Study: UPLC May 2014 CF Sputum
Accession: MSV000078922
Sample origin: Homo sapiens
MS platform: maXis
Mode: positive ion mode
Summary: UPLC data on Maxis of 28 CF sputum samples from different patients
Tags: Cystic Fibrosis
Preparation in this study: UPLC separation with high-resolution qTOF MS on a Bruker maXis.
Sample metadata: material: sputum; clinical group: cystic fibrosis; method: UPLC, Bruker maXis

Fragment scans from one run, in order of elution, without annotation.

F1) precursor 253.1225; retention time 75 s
-----
97.016 | 434
101.070 | 315
103.055 | 402
112.035 | 565
115.025 | 532
117.019 | 326
120.082 | 467
128.963 | 402
129.096 | 434
130.094 | 293
130.996 | 337
131.015 | 261
131.106 | 532
131.984 | 510
135.042 | 402
139.085 | 348
153.001 | 423
154.943 | 304
161.035 | 999
162.027 | 369
163.046 | 445
169.013 | 380
173.014 | 543
178.963 | 543
198.916 | 413
199.109 | 597
227.063 | 369
-----

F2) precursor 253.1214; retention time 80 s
-----
97.061 | 247
105.133 | 216
112.027 | 300
120.034 | 205
120.080 | 484
129.098 | 284
130.063 | 216
131.001 | 394
132.986 | 258
133.028 | 337
133.087 | 247
134.029 | 273
134.993 | 237
137.043 | 268
158.901 | 226
161.033 | 999
162.028 | 242
162.056 | 305
163.077 | 216
166.075 | 231
166.112 | 205
173.098 | 237
175.996 | 210
183.142 | 247
188.094 | 231
209.054 | 247
239.117 | 237
240.124 | 252
-----

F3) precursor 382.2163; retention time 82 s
-----
72.945 | 484
79.905 | 536
129.110 | 412
130.047 | 463
130.997 | 412
136.079 | 463
143.055 | 463
147.074 | 453
166.099 | 422
173.064 | 412
182.054 | 412
191.028 | 433
195.087 | 577
239.123 | 474
246.991 | 566
249.123 | 577
277.109 | 422
279.119 | 433
286.973 | 628
289.099 | 999
291.193 | 422
292.131 | 525
300.191 | 453
331.657 | 422
342.194 | 546
356.205 | 453
375.228 | 433
375.721 | 536
-----

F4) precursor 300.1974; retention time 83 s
-----
94.021 | 388
97.045 | 285
111.099 | 260
112.050 | 369
112.987 | 303
115.019 | 224
117.014 | 539
133.965 | 363
135.023 | 829
135.044 | 369
143.022 | 266
143.951 | 242
151.060 | 260
153.048 | 272
158.098 | 236
161.040 | 999
173.040 | 678
184.865 | 327
191.042 | 230
191.070 | 254
203.017 | 321
208.043 | 321
209.059 | 999
210.084 | 291
213.043 | 272
215.123 | 279
239.179 | 345
249.023 | 333
-----

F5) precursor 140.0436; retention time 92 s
-----
101.956 | 554
103.025 | 673
112.985 | 434
114.895 | 326
131.001 | 999
132.011 | 358
-----

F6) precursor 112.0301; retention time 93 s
-----
45.856 | 999
81.015 | 862
82.679 | 363
95.019 | 794
-----

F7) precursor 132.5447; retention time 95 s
-----
115.021 | 785
116.808 | 375
117.059 | 999
-----

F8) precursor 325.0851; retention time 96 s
-----
61.079 | 487
103.909 | 430
107.008 | 455
112.989 | 536
123.018 | 479
128.963 | 341
136.077 | 414
136.943 | 455
138.959 | 349
150.069 | 503
154.054 | 382
157.017 | 341
162.952 | 471
164.951 | 455
175.029 | 625
175.050 | 398
176.979 | 374
177.006 | 528
178.995 | 406
180.961 | 341
181.001 | 341
187.028 | 999
191.048 | 333
209.102 | 455
229.054 | 333
230.063 | 430
233.033 | 398
255.109 | 374
-----

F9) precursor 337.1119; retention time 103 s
-----
50.943 | 486
112.987 | 779
120.080 | 999
129.105 | 440
131.000 | 422
131.020 | 641
133.032 | 458
133.064 | 486
139.959 | 348
146.970 | 449
155.122 | 431
160.079 | 486
164.976 | 422
165.984 | 367
174.018 | 367
175.074 | 477
180.015 | 495
182.132 | 477
189.115 | 385
194.044 | 431
198.986 | 394
201.999 | 412
234.981 | 458
243.128 | 376
269.938 | 467
281.059 | 541
301.123 | 385
335.178 | 376
-----

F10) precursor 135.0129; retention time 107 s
-----
104.994 | 340
116.930 | 999
123.344 | 50
-----

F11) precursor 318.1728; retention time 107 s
-----
90.005 | 232
120.082 | 185
123.080 | 194
131.003 | 514
131.026 | 198
134.942 | 177
136.959 | 232
140.008 | 236
149.012 | 371
151.011 | 257
152.982 | 181
154.981 | 215
156.037 | 207
157.017 | 194
164.976 | 181
171.062 | 999
172.069 | 177
177.032 | 228
181.046 | 190
181.960 | 194
188.989 | 278
190.990 | 257
211.010 | 177
224.995 | 198
228.975 | 185
246.977 | 219
251.953 | 181
267.070 | 228
-----

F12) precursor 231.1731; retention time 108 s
-----
91.057 | 329
94.018 | 297
106.980 | 373
107.008 | 531
111.962 | 303
112.032 | 405
112.989 | 354
113.023 | 367
116.064 | 228
116.965 | 240
116.991 | 329
117.014 | 999
118.093 | 247
119.008 | 272
120.951 | 291
123.020 | 266
125.020 | 670
131.006 | 329
135.023 | 670
137.027 | 550
142.982 | 291
143.027 | 221
143.088 | 240
146.972 | 379
147.022 | 392
158.976 | 234
161.039 | 247
184.052 | 240
-----

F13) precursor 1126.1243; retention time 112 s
-----
64.974 | 174
103.051 | 194
146.082 | 116
147.065 | 236
167.988 | 213
188.073 | 349
190.076 | 132
203.026 | 147
203.048 | 70
205.100 | 999
205.196 | 46
206.107 | 155
207.109 | 128
219.137 | 43
921.999 | 352
922.071 | 66
922.995 | 108
928.555 | 77
943.984 | 143
944.131 | 124
944.980 | 108
946.081 | 62
949.509 | 81
982.958 | 155
988.715 | 97
-----

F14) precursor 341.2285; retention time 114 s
-----
110.069 | 754
116.072 | 438
130.086 | 639
138.065 | 350
139.078 | 456
155.010 | 377
160.036 | 517
201.076 | 535
205.111 | 464
216.996 | 648
227.063 | 377
228.116 | 456
231.102 | 508
234.183 | 447
238.994 | 543
240.133 | 491
240.966 | 394
249.120 | 570
250.034 | 421
251.086 | 368
253.173 | 543
263.169 | 394
268.042 | 999
268.961 | 394
274.208 | 491
276.187 | 517
311.212 | 412
335.230 | 579
-----

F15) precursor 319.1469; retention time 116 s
-----
98.971 | 312
107.948 | 299
114.959 | 261
130.106 | 305
131.000 | 999
138.016 | 261
138.032 | 274
140.011 | 286
148.953 | 286
149.008 | 573
154.977 | 299
157.017 | 274
159.092 | 267
164.910 | 280
169.984 | 337
171.060 | 681
172.946 | 280
172.986 | 312
181.092 | 325
184.990 | 312
189.000 | 369
201.014 | 267
204.016 | 280
211.009 | 477
223.042 | 407
223.791 | 280
228.996 | 274
229.014 | 267
-----

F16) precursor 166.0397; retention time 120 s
-----
87.945 | 534
96.055 | 415
97.004 | 396
100.966 | 445
102.000 | 435
102.947 | 326
103.055 | 346
113.006 | 495
114.970 | 346
116.966 | 761
118.082 | 633
118.961 | 346
119.954 | 465
120.074 | 326
121.015 | 386
122.011 | 603
128.965 | 366
129.954 | 406
131.004 | 959
140.979 | 495
144.080 | 435
145.014 | 594
146.973 | 999
148.968 | 435
148.985 | 475
150.974 | 396
152.979 | 326
158.972 | 752
-----

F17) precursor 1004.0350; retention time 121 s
-----
495.566 | 224
516.227 | 224
814.814 | 144
832.246 | 276
847.609 | 75
865.381 | 258
876.701 | 304
944.006 | 999
944.981 | 218
945.989 | 195
949.031 | 149
949.840 | 155
-----

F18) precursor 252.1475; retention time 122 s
-----
98.969 | 466
103.059 | 200
110.037 | 522
116.963 | 477
120.978 | 278
121.098 | 611
127.976 | 721
133.037 | 488
135.035 | 377
138.961 | 999
147.948 | 644
151.997 | 566
161.028 | 777
202.958 | 611
204.030 | 477
218.922 | 366
228.080 | 377
234.939 | 500
-----

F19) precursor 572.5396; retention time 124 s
-----
131.002 | 179
223.046 | 57
257.121 | 60
264.784 | 67
343.192 | 55
364.904 | 66
378.892 | 70
380.426 | 65
382.920 | 65
439.101 | 76
445.957 | 53
458.898 | 69
461.526 | 66
467.504 | 66
478.875 | 62
491.480 | 66
498.490 | 84
515.626 | 58
526.504 | 999
527.006 | 286
527.504 | 130
527.976 | 64
528.499 | 88
529.091 | 61
535.486 | 52
536.518 | 61
547.507 | 64
556.819 | 70
-----

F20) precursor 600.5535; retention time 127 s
-----
117.993 | 445
131.001 | 376
168.055 | 455
171.056 | 267
187.026 | 712
204.087 | 346
245.188 | 435
401.202 | 415
410.894 | 277
441.508 | 495
445.021 | 554
458.519 | 435
480.473 | 307
484.947 | 307
489.493 | 495
509.077 | 218
509.665 | 475
517.507 | 445
526.495 | 406
526.994 | 396
530.684 | 198
534.143 | 346
554.522 | 999
554.567 | 594
555.019 | 495
558.965 | 237
597.157 | 247
597.322 | 366
-----

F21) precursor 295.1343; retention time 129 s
-----
95.060 | 213
100.973 | 120
107.052 | 146
109.073 | 182
115.085 | 125
120.080 | 999
131.035 | 213
140.986 | 135
142.950 | 177
144.973 | 198
149.050 | 203
159.051 | 213
160.955 | 198
166.079 | 265
167.000 | 151
169.040 | 229
178.009 | 270
190.979 | 140
191.061 | 109
204.971 | 151
206.991 | 234
224.145 | 120
274.833 | 166
275.120 | 151
-----

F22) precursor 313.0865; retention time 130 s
-----
98.973 | 318
112.990 | 401
113.057 | 280
124.977 | 431
126.096 | 295
127.055 | 318
129.060 | 250
129.105 | 394
131.002 | 999
131.023 | 538
132.007 | 348
136.080 | 659
140.039 | 424
149.006 | 575
149.053 | 424
155.092 | 212
159.087 | 280
171.012 | 280
187.029 | 409
193.040 | 235
221.034 | 265
224.029 | 257
247.000 | 227
250.110 | 325
257.979 | 303
272.081 | 424
288.184 | 340
-----

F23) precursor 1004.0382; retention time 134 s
-----
443.952 | 222
461.328 | 43
476.880 | 324
698.034 | 418
810.375 | 341
847.018 | 128
856.629 | 410
925.098 | 273
943.881 | 51
944.001 | 999
944.085 | 282
944.803 | 111
945.003 | 427
945.983 | 230
946.051 | 205
-----

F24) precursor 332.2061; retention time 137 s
-----
105.960 | 165
114.002 | 196
115.950 | 196
117.933 | 175
126.948 | 268
128.963 | 155
133.007 | 242
145.962 | 149
146.975 | 190
147.943 | 247
149.056 | 190
165.994 | 190
172.056 | 221
173.036 | 258
177.991 | 999
178.997 | 237
187.998 | 299
195.045 | 211
210.990 | 263
215.021 | 144
221.969 | 201
226.088 | 180
227.063 | 206
230.154 | 211
243.141 | 252
256.219 | 196
288.931 | 206
307.114 | 185
-----

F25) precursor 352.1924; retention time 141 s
-----
82.934 | 320
131.003 | 999
132.004 | 292
137.087 | 136
149.014 | 109
157.062 | 299
166.976 | 598
167.023 | 197
168.979 | 292
170.157 | 116
170.944 | 129
171.048 | 136
172.025 | 292
184.112 | 285
186.097 | 272
186.966 | 347
213.028 | 279
215.062 | 333
223.042 | 326
241.077 | 224
261.065 | 313
263.146 | 285
271.881 | 122
275.110 | 279
304.076 | 170
-----

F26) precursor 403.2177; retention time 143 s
-----
101.070 | 450
110.076 | 439
115.072 | 351
115.965 | 220
136.030 | 483
149.009 | 274
174.052 | 428
189.025 | 362
197.041 | 637
197.128 | 373
205.039 | 483
205.116 | 362
215.105 | 362
217.075 | 373
219.025 | 505
223.001 | 187
230.163 | 340
250.991 | 340
251.126 | 395
253.154 | 439
260.968 | 461
266.281 | 999
301.119 | 329
304.947 | 659
334.139 | 384
347.203 | 582
351.105 | 428
366.090 | 362
-----

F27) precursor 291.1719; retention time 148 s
-----
112.086 | 438
115.085 | 485
116.066 | 457
121.073 | 514
126.062 | 419
129.101 | 685
137.973 | 533
143.120 | 628
151.028 | 400
152.986 | 438
154.990 | 457
157.057 | 447
166.084 | 999
169.965 | 476
177.002 | 419
177.108 | 409
178.967 | 438
194.130 | 552
200.067 | 447
209.079 | 447
210.993 | 476
217.093 | 504
219.938 | 438
238.963 | 447
242.112 | 599
254.947 | 466
260.103 | 514
272.961 | 428
-----

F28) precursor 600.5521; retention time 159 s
-----
142.051 | 434
157.022 | 554
187.038 | 521
189.036 | 467
205.054 | 467
247.147 | 478
274.106 | 402
375.960 | 489
433.892 | 532
439.539 | 500
440.390 | 554
441.425 | 391
449.082 | 576
478.371 | 510
490.431 | 445
496.111 | 478
505.441 | 684
506.032 | 456
510.321 | 576
511.278 | 402
519.508 | 652
526.508 | 999
528.790 | 456
554.511 | 858
554.766 | 521
555.014 | 467
556.270 | 467
597.862 | 478
-----

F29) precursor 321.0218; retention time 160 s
-----
96.057 | 292
98.977 | 182
110.887 | 210
120.960 | 260
130.063 | 187
131.002 | 999
149.017 | 233
152.967 | 205
153.107 | 228
154.937 | 379
154.981 | 228
167.018 | 255
168.992 | 205
171.063 | 333
172.072 | 260
174.982 | 201
179.006 | 228
180.979 | 224
181.022 | 224
182.991 | 196
191.964 | 182
195.084 | 278
202.038 | 242
208.970 | 178
223.042 | 246
229.021 | 224
246.997 | 365
302.273 | 178
-----

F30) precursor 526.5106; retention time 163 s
-----
115.085 | 696
157.094 | 785
213.104 | 696
218.146 | 803
267.077 | 749
337.202 | 731
343.206 | 963
374.165 | 856
384.871 | 892
395.393 | 714
415.133 | 892
415.851 | 892
418.340 | 999
419.952 | 892
428.688 | 963
432.699 | 785
435.251 | 820
438.684 | 874
451.483 | 749
486.261 | 803
494.681 | 731
498.039 | 642
498.493 | 696
501.216 | 714
513.254 | 642
516.285 | 660
524.309 | 714
526.514 | 856
-----
